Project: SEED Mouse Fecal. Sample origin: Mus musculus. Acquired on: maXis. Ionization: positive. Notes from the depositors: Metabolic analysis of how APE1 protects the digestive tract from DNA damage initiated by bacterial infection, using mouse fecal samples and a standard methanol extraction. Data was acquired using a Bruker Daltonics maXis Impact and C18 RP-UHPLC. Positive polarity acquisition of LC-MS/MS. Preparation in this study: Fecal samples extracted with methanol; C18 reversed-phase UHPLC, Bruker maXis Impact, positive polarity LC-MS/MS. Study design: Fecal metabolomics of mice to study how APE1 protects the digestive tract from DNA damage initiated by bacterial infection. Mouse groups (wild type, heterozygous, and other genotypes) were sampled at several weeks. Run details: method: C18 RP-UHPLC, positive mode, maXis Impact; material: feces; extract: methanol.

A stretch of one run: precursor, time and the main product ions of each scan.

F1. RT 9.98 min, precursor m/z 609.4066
mz|rel_int
609.4053|1.00
607.3881|0.02
365.1867|0.01
341.1502|0.02
336.9173|0.02
309.1650|0.02
295.1497|0.02
255.1181|0.02
253.0978|0.02
251.1236|0.02
251.0862|0.02
237.1072|0.04
235.1291|0.01
226.9485|0.02
221.1150|0.02
211.0922|0.02
209.0786|0.02
205.0791|0.01
200.9494|0.19
197.0747|0.03
195.0979|0.02
193.0802|0.03
181.0808|0.03
158.9629|0.02
137.0555|0.04
123.0402|0.06

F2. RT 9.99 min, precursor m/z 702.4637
mz|rel_int
702.4636|1.00
700.6824|0.03
700.5852|0.05
700.4767|0.04
700.4318|0.03
700.0636|0.03
699.9802|0.06
699.4823|0.14
699.3603|0.03
698.9871|0.11
683.1799|0.03
682.9376|0.06
682.6891|0.07
682.4304|0.04
671.6846|0.02
671.4319|0.03
660.6663|0.03
641.5370|0.02
267.1151|0.03
237.1086|0.02
226.9480|0.13
211.0918|0.04
209.0768|0.03
197.0771|0.05
181.0798|0.06
158.9620|0.04
137.0561|0.04
123.0405|0.04

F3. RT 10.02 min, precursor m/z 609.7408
mz|rel_int
609.7405|1.00
608.1511|0.01
607.9066|0.01
607.3734|0.01
336.9227|0.01
335.1778|0.01
307.1475|0.01
295.1516|0.01
293.1316|0.01
253.1003|0.01
251.0817|0.01
239.0874|0.01
237.1053|0.01
226.9518|0.01
211.0936|0.01
209.0745|0.01
200.9496|0.15
197.0781|0.01
195.0963|0.02
195.0606|0.01
193.0810|0.02
181.0808|0.02
179.0660|0.01
158.9627|0.01
137.0569|0.01
123.0406|0.02
121.0600|0.01
64.9786|0.01

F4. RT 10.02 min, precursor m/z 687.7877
mz|rel_int
687.7881|1.00
685.6376|0.05
685.5701|0.09
685.4324|0.08
685.3465|0.05
672.1808|0.03
671.9269|0.05
671.6790|0.13
671.4303|0.09
627.5298|0.03
553.4540|0.03
385.1795|0.03
329.1489|0.03
311.1436|0.03
295.1498|0.03
255.1169|0.03
253.1373|0.03
239.1227|0.02
237.1079|0.03
226.9464|0.03
197.0745|0.06
195.0967|0.04
181.0813|0.06
179.0669|0.03
164.0782|0.03
158.9631|0.03
137.0559|0.06
123.0403|0.06

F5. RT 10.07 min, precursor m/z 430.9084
mz|rel_int
429.3157|0.15
429.2511|0.08
375.2435|0.09
357.1424|0.06
295.1547|0.06
295.1127|0.07
255.1141|0.09
252.8758|0.08
226.9488|0.45
223.0904|0.12
221.1108|0.07
209.0747|0.12
197.0757|0.18
195.0970|0.06
193.0844|0.06
184.8871|0.31
183.0557|0.09
182.0860|0.06
181.0814|0.06
179.1015|0.06
179.0609|0.12
177.0842|0.06
167.0645|0.11
165.0522|0.06
164.0796|0.09
158.9615|1.00
123.0419|0.27
90.9768|0.68

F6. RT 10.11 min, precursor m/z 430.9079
mz|rel_int
429.3084|0.19
429.2464|0.06
375.2444|0.04
345.2677|0.05
297.1306|0.07
295.1133|0.11
267.1207|0.05
255.1168|0.08
226.9472|0.26
223.0930|0.06
222.1187|0.04
221.1142|0.05
213.1021|0.04
211.0928|0.06
209.1080|0.05
197.0731|0.14
184.8871|0.20
183.0586|0.06
181.0831|0.09
179.0992|0.06
179.0668|0.07
165.0504|0.05
163.0724|0.06
158.9622|1.00
137.0585|0.07
123.0415|0.22
95.0849|0.05
90.9751|0.49

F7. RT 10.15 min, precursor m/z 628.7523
mz|rel_int
628.7509|1.00
571.4954|0.03
369.1810|0.02
341.1508|0.03
329.1534|0.05
325.1610|0.02
311.1440|0.02
309.1632|0.02
309.1254|0.02
307.1487|0.02
295.1483|0.03
279.1196|0.02
267.1177|0.02
255.1155|0.05
253.1010|0.02
251.1214|0.02
237.1056|0.05
235.1266|0.02
226.9507|0.02
223.0936|0.02
211.0930|0.03
209.0768|0.02
197.0750|0.04
193.0804|0.03
181.0815|0.06
137.0547|0.05
123.0399|0.07
90.9740|0.02

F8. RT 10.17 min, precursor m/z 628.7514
mz|rel_int
628.7509|1.00
571.5026|0.01
329.1540|0.02
325.1579|0.02
323.1425|0.01
313.1610|0.01
311.1430|0.01
309.1635|0.01
295.1486|0.01
293.1289|0.01
279.1547|0.01
267.1190|0.02
255.1173|0.01
251.1221|0.01
237.1055|0.02
235.1255|0.01
223.0911|0.01
209.0751|0.01
200.9483|0.01
197.0775|0.02
195.0948|0.02
183.0607|0.01
181.0823|0.02
179.0664|0.01
177.0852|0.01
158.9645|0.01
137.0561|0.02
123.0399|0.03

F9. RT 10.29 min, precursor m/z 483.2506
mz|rel_int
483.2503|0.25
481.2535|1.00
353.1889|0.15
351.1753|0.16
323.1471|0.12
295.1479|0.22
293.1324|0.18
277.1370|0.14
253.1381|0.12
239.0856|0.12
238.1141|0.13
237.1057|0.48
235.1274|0.30
223.0908|0.24
209.0758|0.40
197.0743|0.32
195.0952|0.18
193.0819|0.23
181.0814|0.42
179.0661|0.26
177.0850|0.20
165.0847|0.13
165.0493|0.15
164.0788|0.18
137.0548|0.26
123.0403|0.58
121.0608|0.12
90.9750|0.15

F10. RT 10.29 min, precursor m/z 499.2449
mz|rel_int
499.2441|0.18
497.2654|0.21
497.2389|0.17
496.3261|0.14
367.1682|0.13
309.1635|0.18
295.1484|0.19
267.1171|0.20
255.1161|0.19
251.1252|0.25
239.1231|0.16
237.1442|0.14
237.1075|0.33
235.1287|0.21
226.9487|0.45
223.0924|0.23
209.0745|0.18
197.0749|0.27
195.0969|0.22
193.0814|0.33
181.0803|0.54
179.0652|0.22
177.0858|0.15
158.9623|1.00
137.0551|0.22
123.0401|0.63
121.0619|0.16
90.9763|0.28

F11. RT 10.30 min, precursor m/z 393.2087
mz|rel_int
393.2049|1.00
391.2395|0.17
391.1934|0.08
391.1570|0.03
335.1800|0.10
333.2031|0.04
333.1667|0.08
279.1612|0.04
263.1569|0.04
259.1231|0.04
237.1074|0.03
235.1270|0.06
235.0888|0.04
226.9451|0.04
223.1215|0.03
223.0925|0.07
209.0756|0.08
207.0993|0.03
207.0587|0.03
193.0819|0.09
191.0661|0.04
181.0842|0.06
165.0882|0.04
163.0744|0.03
158.9616|0.04
137.0551|0.03
123.0401|0.04
121.0623|0.03

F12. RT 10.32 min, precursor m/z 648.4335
mz|rel_int
648.4340|1.00
646.7600|0.02
646.5333|0.01
645.5363|0.05
631.1680|0.02
628.7458|0.02
586.5123|0.02
585.5196|0.02
381.1826|0.02
345.1474|0.02
343.1717|0.02
341.1498|0.03
329.1517|0.05
323.1392|0.01
313.1574|0.02
283.1102|0.01
267.1161|0.01
255.1174|0.03
237.1061|0.02
226.9483|0.02
221.1138|0.02
197.0787|0.01
195.0973|0.02
193.0823|0.02
181.0814|0.04
179.0669|0.02
137.0557|0.02
123.0403|0.06

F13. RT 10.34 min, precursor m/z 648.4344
mz|rel_int
648.4337|1.00
646.5461|0.01
645.5337|0.02
631.4019|0.01
631.1493|0.01
628.7518|0.01
585.5177|0.02
403.1869|0.01
341.1528|0.01
329.1571|0.02
323.1443|0.01
313.1602|0.01
267.1163|0.01
255.1178|0.01
253.1029|0.02
237.1048|0.02
235.1272|0.01
209.0764|0.01
197.0777|0.02
195.0982|0.01
181.0811|0.03
179.0669|0.01
165.0511|0.01
163.0706|0.01
158.9608|0.01
137.0554|0.02
123.0400|0.04
121.0594|0.02

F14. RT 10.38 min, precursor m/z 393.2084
mz|rel_int
393.2042|1.00
391.3100|0.04
391.2390|0.13
391.2017|0.14
335.2120|0.04
335.1782|0.08
323.1459|0.03
289.1333|0.03
279.1581|0.04
265.1016|0.04
263.1610|0.06
251.1223|0.03
249.1058|0.03
237.1059|0.05
235.1272|0.03
223.0940|0.05
209.0784|0.05
207.0947|0.03
193.0787|0.05
191.0211|0.03
183.0617|0.04
181.0837|0.04
165.0861|0.04
165.0499|0.03
163.0702|0.04
158.9612|0.03
137.0562|0.06
123.0405|0.07

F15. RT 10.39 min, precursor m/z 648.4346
mz|rel_int
648.4335|1.00
646.5411|0.01
645.5182|0.01
341.1519|0.01
329.1566|0.01
295.1468|0.01
255.1161|0.01
253.1040|0.01
209.0766|0.01
197.0753|0.01
181.0800|0.01
137.0551|0.01
123.0401|0.02

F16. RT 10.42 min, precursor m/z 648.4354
mz|rel_int
648.4338|1.00
646.5356|0.01
645.6708|0.01
645.5251|0.01
329.1546|0.01
255.1162|0.01
197.0769|0.01
195.0968|0.01
193.0818|0.01
181.0808|0.01
137.0555|0.01
123.0402|0.02

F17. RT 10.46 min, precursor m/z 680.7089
mz|rel_int
680.7073|1.00
679.1927|0.12
678.9371|0.24
678.6840|0.28
678.4383|0.29
677.4391|0.05
677.3835|0.04
667.9398|0.07
667.6815|0.05
667.4330|0.07
311.1448|0.03
295.1504|0.04
267.1109|0.04
255.1128|0.05
239.0877|0.04
237.1115|0.08
226.9465|0.03
223.0917|0.04
221.1098|0.04
211.0900|0.03
209.0747|0.05
200.9526|0.06
197.0754|0.10
195.0957|0.05
193.0803|0.04
181.0803|0.05
137.0565|0.07
123.0395|0.11

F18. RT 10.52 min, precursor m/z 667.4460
mz|rel_int
667.4469|1.00
665.3989|0.02
665.3365|0.01
648.4333|0.02
648.1003|0.02
329.1504|0.02
325.1209|0.01
295.1509|0.01
271.1106|0.01
253.1008|0.02
251.1223|0.02
237.1048|0.03
226.9491|0.05
221.1135|0.01
211.0925|0.01
209.0765|0.02
197.0766|0.02
195.0973|0.01
193.0811|0.02
181.0809|0.01
179.0652|0.02
158.9614|0.01
137.0557|0.01
123.0409|0.04

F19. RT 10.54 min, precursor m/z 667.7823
mz|rel_int
667.7829|1.00
665.4336|0.01
665.3281|0.01
648.4308|0.01
648.0995|0.01
365.1499|0.01
351.1724|0.01
329.1548|0.01
309.1679|0.01
295.1448|0.01
269.1351|0.01
267.1188|0.01
255.1184|0.01
253.1036|0.01
251.1222|0.01
237.1067|0.01
226.9485|0.02
223.0921|0.01
200.9518|0.01
197.0750|0.01
195.0966|0.01
181.0821|0.01
179.0638|0.01
158.9627|0.01
138.0610|0.01
137.0549|0.01
123.0401|0.02

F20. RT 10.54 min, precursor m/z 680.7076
mz|rel_int
680.7080|1.00
678.6860|0.11
678.4396|0.11
677.4771|0.05
341.1540|0.04
329.1534|0.04
325.1555|0.06
323.1439|0.04
295.1489|0.04
293.1354|0.04
279.1206|0.05
271.1101|0.04
255.1163|0.06
237.1044|0.05
226.9495|0.05
223.0899|0.04
221.1135|0.04
209.0759|0.05
200.9479|0.04
197.0759|0.07
193.0790|0.04
181.0808|0.08
179.0652|0.04
163.0721|0.04
158.9618|0.04
137.0542|0.06
123.0408|0.11
121.0625|0.04

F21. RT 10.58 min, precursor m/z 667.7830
mz|rel_int
667.7830|1.00
329.1520|0.01
255.1163|0.01
253.1020|0.01
237.1089|0.01
226.9482|0.01
209.0750|0.01
181.0814|0.01
158.9620|0.01
137.0560|0.01
123.0400|0.01

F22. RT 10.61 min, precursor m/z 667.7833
mz|rel_int
667.7822|1.00
237.1061|0.01
226.9492|0.01
197.0757|0.01
181.0817|0.01
137.0555|0.01
123.0410|0.01

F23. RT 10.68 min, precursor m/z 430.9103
mz|rel_int
429.3022|0.19
429.2545|0.07
428.2274|0.09
297.1259|0.09
295.1105|0.07
293.1324|0.13
285.1286|0.07
267.1173|0.07
261.1473|0.08
255.1240|0.10
227.0891|0.09
226.9490|0.38
223.0919|0.13
211.0916|0.10
209.0761|0.27
197.0766|0.16
193.0814|0.10
181.0820|0.16
179.1033|0.10
179.0662|0.07
161.0160|0.08
158.9621|1.00
147.0004|0.07
138.0611|0.07
137.0560|0.21
132.9847|0.07
123.0401|0.45
90.9756|0.55

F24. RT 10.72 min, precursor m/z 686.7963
mz|rel_int
686.7949|1.00
684.6295|0.01
683.6215|0.02
683.5499|0.02
671.4354|0.01
671.1943|0.01
670.9323|0.02
668.1155|0.02
667.7833|0.01
667.4481|0.04
385.1779|0.02
381.1851|0.01
341.1562|0.02
329.1539|0.04
313.1621|0.02
311.1441|0.02
309.1635|0.02
255.1201|0.03
251.1252|0.02
237.1070|0.02
223.0916|0.02
209.0741|0.02
197.0767|0.03
195.0985|0.02
193.0822|0.02
181.0819|0.02
137.0552|0.04
123.0403|0.05

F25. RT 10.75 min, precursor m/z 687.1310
mz|rel_int
687.1301|1.00
685.5665|0.02
685.4299|0.03
685.3455|0.01
684.6362|0.01
683.6255|0.01
667.7755|0.01
667.4469|0.01
385.1789|0.01
329.1526|0.01
311.1439|0.01
255.1181|0.01
237.1076|0.01
226.9480|0.01
211.0903|0.01
209.0764|0.01
197.0747|0.01
195.0975|0.01
181.0802|0.01
179.0663|0.01
137.0561|0.01
123.0397|0.02

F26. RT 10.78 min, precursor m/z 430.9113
mz|rel_int
429.3145|0.21
429.2699|0.11
429.2204|0.06
375.1735|0.06
297.1254|0.08
295.1471|0.06
283.1046|0.07
256.1210|0.07
255.1194|0.09
239.0916|0.07
235.1333|0.09
235.0886|0.06
226.9501|0.31
211.0973|0.07
209.1118|0.07
209.0789|0.19
205.0829|0.06
197.0757|0.23
183.0587|0.16
181.0834|0.11
179.0688|0.06
158.9620|1.00
139.0724|0.08
137.0538|0.11
132.9868|0.08
125.0221|0.07
123.0420|0.35
90.9763|0.60

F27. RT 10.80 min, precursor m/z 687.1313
mz|rel_int
687.1314|1.00
685.5701|0.01
685.4341|0.02
685.3399|0.01
329.1578|0.01
253.1031|0.01
237.1073|0.01
209.0773|0.01
197.0770|0.01
123.0405|0.01

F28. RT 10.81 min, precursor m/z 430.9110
mz|rel_int
429.3086|0.14
429.2162|0.06
415.2744|0.06
375.2482|0.10
361.2381|0.06
347.2433|0.06
305.1252|0.06
295.1122|0.15
281.1309|0.06
255.1159|0.15
251.0845|0.06
226.9491|0.38
223.0903|0.12
213.1042|0.05
211.0903|0.05
209.0766|0.26
207.1031|0.10
197.0769|0.27
193.0815|0.14
181.0813|0.17
179.0719|0.11
164.0798|0.08
158.9617|1.00
155.0638|0.07
137.0578|0.10
125.0215|0.08
123.0403|0.18
90.9755|0.71

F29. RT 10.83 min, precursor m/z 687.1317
mz|rel_int
687.1310|1.00
685.5681|0.01
685.4321|0.02
381.1824|0.01
329.1554|0.01
255.1198|0.01
237.1084|0.01
197.0757|0.01
181.0818|0.01
137.0554|0.01
123.0405|0.01

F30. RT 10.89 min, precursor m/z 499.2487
mz|rel_int
497.2386|0.22
496.3279|0.20
309.1637|0.22
295.1495|0.15
267.1143|0.21
255.1181|0.17
253.1015|0.16
251.1221|0.16
239.1231|0.17
237.1085|0.51
235.1288|0.21
226.9498|0.34
223.0907|0.27
209.0759|0.26
197.0753|0.19
195.0980|0.37
193.0827|0.25
183.0616|0.22
181.0812|0.62
179.1020|0.18
179.0666|0.15
177.0869|0.24
165.0486|0.15
158.9625|0.62
137.0555|0.28
123.0403|1.00
121.0615|0.15
90.9765|0.52

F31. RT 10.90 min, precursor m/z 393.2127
mz|rel_int
393.2079|1.00
391.2390|0.13
391.2019|0.11
335.1782|0.07
335.1410|0.03
333.1682|0.06
331.1799|0.03
323.1466|0.03
291.1549|0.03
279.1601|0.03
277.1768|0.03
263.1553|0.03
259.0522|0.03
251.1224|0.03
237.1068|0.07
223.0936|0.11
221.1136|0.03
211.0952|0.03
209.0763|0.09
207.0961|0.03
205.0795|0.03
193.0833|0.06
191.0657|0.03
181.0832|0.05
179.1014|0.04
179.0657|0.04
123.0393|0.08
90.9770|0.04

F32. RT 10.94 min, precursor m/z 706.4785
mz|rel_int
706.4785|1.00
703.5785|0.01
703.4977|0.01
687.4652|0.02
687.1313|0.03
686.7995|0.03
385.1803|0.01
369.1833|0.01
329.1550|0.01
271.1143|0.01
255.1180|0.01
253.1391|0.01
251.1232|0.01
237.1083|0.01
235.1296|0.01
226.9482|0.02
221.1122|0.01
211.0910|0.01
209.0772|0.01
200.9484|0.01
197.0750|0.02
195.0970|0.01
181.0837|0.02
158.9616|0.02
137.0557|0.02
123.0405|0.01

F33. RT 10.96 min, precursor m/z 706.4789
mz|rel_int
706.4785|1.00
704.4501|0.01
703.9528|0.01
703.5526|0.01
703.3351|0.01
687.1312|0.02
686.7980|0.01
686.1941|0.01
403.1912|0.01
387.2000|0.01
385.1794|0.01
381.1868|0.01
341.1555|0.01
329.1548|0.01
295.1462|0.01
293.1330|0.01
255.1189|0.01
251.1225|0.01
237.1097|0.01
226.9494|0.02
209.0761|0.01
200.9483|0.01
197.0775|0.01
195.0973|0.01
193.0832|0.01
181.0806|0.01
137.0567|0.01
123.0407|0.02

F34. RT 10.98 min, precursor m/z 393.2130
mz|rel_int
391.2430|1.00
391.1982|0.77
335.1779|0.66
333.2015|0.30
333.1644|0.19
277.1403|0.50
275.1572|0.36
267.1173|0.22
265.0993|0.24
263.1563|0.16
259.1247|0.18
251.1192|0.16
251.0851|0.17
235.1288|0.19
223.0949|0.26
221.1142|0.53
209.0762|0.29
207.0979|0.22
197.0751|0.18
193.0791|0.43
191.0645|0.28
181.0836|0.17
165.0861|0.19
163.0700|0.22
132.9878|0.22
124.0443|0.25
123.0411|0.48
95.0839|0.17

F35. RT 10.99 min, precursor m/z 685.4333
mz|rel_int
685.4326|1.00

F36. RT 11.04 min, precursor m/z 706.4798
mz|rel_int
706.4795|1.00
329.1549|0.01
255.1190|0.01
226.9497|0.01
123.0411|0.01

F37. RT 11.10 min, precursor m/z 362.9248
mz|rel_int
361.2678|0.31
361.1950|0.11
361.1588|0.23
319.1791|0.06
315.1558|0.06
309.1670|0.07
306.1451|0.06
305.2059|0.11
305.1310|0.09
297.1267|0.07
295.1136|0.09
277.1429|0.07
265.1049|0.06
251.1228|0.11
237.1046|0.06
235.1259|0.12
226.9503|0.30
223.0916|0.14
221.1179|0.06
193.0814|0.18
179.1059|0.07
179.0685|0.08
165.0506|0.07
158.9618|0.59
137.0557|0.06
123.0395|0.08
121.0601|0.07
90.9765|1.00

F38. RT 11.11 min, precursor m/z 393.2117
mz|rel_int
393.2074|1.00
391.3135|0.04
391.2404|0.18
391.2030|0.12
337.1603|0.04
335.1817|0.07
333.2366|0.04
333.2036|0.06
323.1434|0.06
307.1500|0.05
279.1558|0.06
267.1168|0.05
265.1044|0.05
263.1607|0.06
259.1243|0.04
237.1097|0.08
223.0932|0.09
221.1115|0.07
209.0774|0.13
207.0966|0.04
205.0806|0.05
193.0838|0.06
191.0656|0.06
183.0592|0.04
181.0820|0.07
179.1024|0.04
158.9641|0.04
123.0411|0.10

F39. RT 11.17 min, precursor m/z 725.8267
mz|rel_int
725.8262|1.00
723.5771|0.01
723.4722|0.01
723.3797|0.01
723.3207|0.02
722.4768|0.02
707.1542|0.01
706.8133|0.03
706.7241|0.01
706.4771|0.06
706.2268|0.02
706.1493|0.05
687.4352|0.01
686.4387|0.06
685.4329|0.12
381.1868|0.01
329.1530|0.01
255.1181|0.02
237.1074|0.02
226.9519|0.01
209.0748|0.01
197.0772|0.02
195.0997|0.01
193.0808|0.01
181.0805|0.02
179.0631|0.01
137.0557|0.02
123.0410|0.02

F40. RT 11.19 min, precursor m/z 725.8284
mz|rel_int
725.8270|1.00
723.5833|0.01
723.4456|0.01
723.3354|0.01
723.1741|0.01
706.8162|0.01
706.4790|0.03
706.2260|0.01
706.1459|0.03
687.4420|0.01
686.4351|0.04
685.4321|0.09
403.1891|0.01
381.1884|0.01
367.1712|0.01
267.1165|0.01
255.1176|0.01
253.1012|0.01
237.1086|0.01
226.9501|0.01
223.0922|0.01
221.1146|0.01
197.0760|0.01
193.0820|0.01
181.0809|0.01
158.9646|0.01
137.0564|0.01
123.0393|0.01

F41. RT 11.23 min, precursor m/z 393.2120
mz|rel_int
393.2080|1.00
391.3149|0.05
391.2379|0.14
391.2012|0.17
337.1926|0.07
335.2235|0.04
335.1809|0.08
333.2042|0.06
333.1641|0.07
331.1832|0.04
329.1465|0.05
277.1392|0.07
263.1621|0.05
249.1084|0.06
237.1107|0.05
235.1268|0.05
233.1145|0.05
223.0901|0.08
221.1133|0.06
209.0762|0.13
205.0852|0.09
193.0831|0.09
191.0658|0.07
191.0280|0.05
179.1052|0.07
179.0677|0.12
163.0733|0.06
123.0434|0.10

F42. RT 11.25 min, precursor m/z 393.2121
mz|rel_int
393.2076|1.00
391.2438|0.21
391.2021|0.19
391.1627|0.05
337.1632|0.09
335.1789|0.08
333.2377|0.05
333.2036|0.07
333.1703|0.06
323.1432|0.08
279.1538|0.06
267.1160|0.05
249.1098|0.05
237.1096|0.05
235.1283|0.06
223.0923|0.11
221.1097|0.06
209.0762|0.12
207.0969|0.07
205.0799|0.07
195.1023|0.05
193.0819|0.13
191.0280|0.10
181.0817|0.05
179.1067|0.05
132.9857|0.06
123.0400|0.17
121.0613|0.07

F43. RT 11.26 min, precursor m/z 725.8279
mz|rel_int
725.8270|1.00
723.4568|0.01
706.2288|0.01
686.4424|0.02
685.4335|0.03
195.0979|0.01
123.0412|0.01

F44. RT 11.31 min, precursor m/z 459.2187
mz|rel_int
459.2194|0.13
457.3127|0.14
457.2320|0.16
403.2827|0.15
325.1593|0.17
271.1151|0.18
269.1315|0.27
267.1208|0.20
256.1200|0.12
255.1188|0.39
253.1409|0.15
253.1042|0.28
251.1240|0.16
237.1101|0.24
211.0909|0.14
209.0781|0.15
197.0774|0.51
195.0989|0.37
193.0816|0.29
183.0609|0.51
181.0819|0.35
179.0666|0.16
177.0869|0.15
165.0513|0.15
138.0622|0.12
137.0564|0.51
123.0407|1.00
121.0605|0.23

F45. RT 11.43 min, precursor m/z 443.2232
mz|rel_int
443.2265|0.28
441.2454|0.16
311.1468|0.27
295.1523|0.18
279.1210|0.14
271.1125|0.16
255.1182|0.36
253.1422|0.18
253.1050|0.21
251.1229|0.18
237.1430|0.23
237.1096|0.55
235.1290|0.25
223.0919|0.16
209.0773|0.17
207.1016|0.15
197.0759|0.45
195.0971|0.32
193.0814|0.19
183.0605|0.34
181.0822|0.62
179.0669|0.37
177.0874|0.21
175.0336|0.14
165.0516|0.18
137.0563|0.37
123.0403|1.00
121.0623|0.27

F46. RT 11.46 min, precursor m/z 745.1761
mz|rel_int
745.1759|1.00
743.6651|0.01
743.6060|0.01
743.4976|0.03
743.3718|0.01
743.2584|0.03
743.0099|0.04
742.7560|0.04
742.5023|0.02
741.6807|0.01
741.6058|0.01
739.5933|0.01
726.1614|0.01
725.8260|0.02
725.4933|0.01
329.1575|0.01
325.1631|0.01
255.1225|0.01
251.1269|0.01
237.1082|0.01
226.9499|0.01
223.0952|0.01
207.0976|0.01
197.0773|0.01
195.0989|0.01
181.0823|0.01
137.0564|0.01
123.0410|0.01

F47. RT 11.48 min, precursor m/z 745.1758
mz|rel_int
745.1758|1.00
743.6646|0.01
743.6141|0.01
743.4972|0.02
743.3641|0.01
743.2543|0.02
743.0027|0.05
742.7532|0.04
742.6835|0.01
742.6215|0.01
742.5026|0.03
741.6517|0.01
739.5917|0.01
726.1571|0.01
329.1573|0.01
267.1189|0.01
255.1205|0.01
253.1357|0.01
251.1251|0.01
237.1073|0.01
226.9508|0.01
223.0945|0.01
209.0766|0.01
197.0776|0.01
195.0982|0.01
181.0835|0.01
137.0572|0.01
123.0410|0.01

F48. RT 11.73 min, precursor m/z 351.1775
mz|rel_int
351.1824|0.10
349.1824|1.00
295.1491|0.04
293.1357|0.05
291.1544|0.04
237.1084|0.05
235.1290|0.03
235.0971|0.06
223.0921|0.05
209.0794|0.07
195.0984|0.03
193.0823|0.05
181.0826|0.04
179.0668|0.06
123.0402|0.06

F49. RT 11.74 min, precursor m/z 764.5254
mz|rel_int
764.5240|1.00
762.7758|0.01
762.4806|0.01
761.5105|0.01
761.3937|0.01
761.3440|0.01
760.9240|0.01
760.7837|0.01
760.6104|0.01
754.6196|0.01
754.4835|0.01
754.3330|0.01
752.6119|0.01
752.4698|0.01
752.3433|0.01
745.5048|0.01
745.1813|0.01
744.8481|0.01
403.1995|0.01
385.1766|0.01
369.1940|0.01
329.1599|0.01
255.1175|0.02
237.1089|0.01
197.0773|0.01
195.0994|0.02
181.0835|0.01
123.0414|0.02

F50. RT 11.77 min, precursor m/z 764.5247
mz|rel_int
764.5242|1.00
762.6129|0.01
762.5072|0.01
762.3436|0.01
761.4955|0.01
761.0596|0.01
760.7672|0.01
759.5881|0.01
758.1189|0.01
756.4911|0.01
756.3471|0.01
754.4781|0.01
403.1901|0.01
387.2000|0.01
385.1790|0.01
381.1856|0.01
329.1574|0.01
327.1430|0.01
255.1176|0.01
251.1241|0.01
237.1105|0.01
226.9527|0.01
211.0927|0.01
197.0807|0.01
193.0828|0.01
181.0820|0.01
137.0567|0.01
123.0418|0.01

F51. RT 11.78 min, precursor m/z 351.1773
mz|rel_int
351.1765|0.16
349.1833|1.00
295.1528|0.06
293.1754|0.05
293.1342|0.10
291.1188|0.05
249.1086|0.03
237.1072|0.07
235.1286|0.04
235.0882|0.04
223.0917|0.10
209.0810|0.06
193.0833|0.08
181.0834|0.08
163.0719|0.06
123.0398|0.08

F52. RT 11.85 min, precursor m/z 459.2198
mz|rel_int
457.3458|0.23
457.3107|0.18
457.2458|0.10
457.2031|0.11
403.3178|0.11
329.1567|0.42
295.1558|0.14
269.1352|0.34
267.1201|0.12
255.1184|0.82
253.1412|0.13
253.1032|0.19
251.1242|0.15
237.1100|0.25
223.0942|0.18
210.0798|0.12
209.0759|0.23
197.0776|0.52
195.1009|0.23
193.0830|0.26
183.0615|0.34
181.0826|0.44
179.0684|0.17
177.0872|0.11
138.0620|0.12
137.0569|0.33
123.0412|1.00
121.0612|0.24

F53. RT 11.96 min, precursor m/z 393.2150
mz|rel_int
391.2448|1.00
391.2050|0.59
337.1614|0.28
335.2180|0.24
335.1804|0.28
333.2054|0.40
333.1648|0.30
323.1470|0.28
321.1966|0.23
319.1873|0.31
279.1545|0.24
277.1750|0.27
277.1363|0.24
263.1586|0.27
261.1487|0.32
251.1226|0.23
223.0928|0.58
221.1117|0.39
209.0777|0.72
207.1006|0.23
193.0835|0.35
181.0811|0.28
179.0683|0.29
177.0876|0.42
163.0740|0.40
137.0550|0.37
123.0419|0.53
90.9751|0.26

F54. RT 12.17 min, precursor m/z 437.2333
mz|rel_int
437.2346|1.00
435.3062|0.02
435.2433|0.04
371.1630|0.03
347.1826|0.03
309.1688|0.02
295.1561|0.03
293.1687|0.03
277.1384|0.02
253.1030|0.03
249.1074|0.02
237.1086|0.05
209.0813|0.04
207.1024|0.02
197.0779|0.03
195.0964|0.02
193.0854|0.03
184.8861|0.09
181.0825|0.03
179.0657|0.05
177.0873|0.03
163.0717|0.03
138.0596|0.02
137.0556|0.02
135.0790|0.02
123.0787|0.02
123.0416|0.10
121.0600|0.04
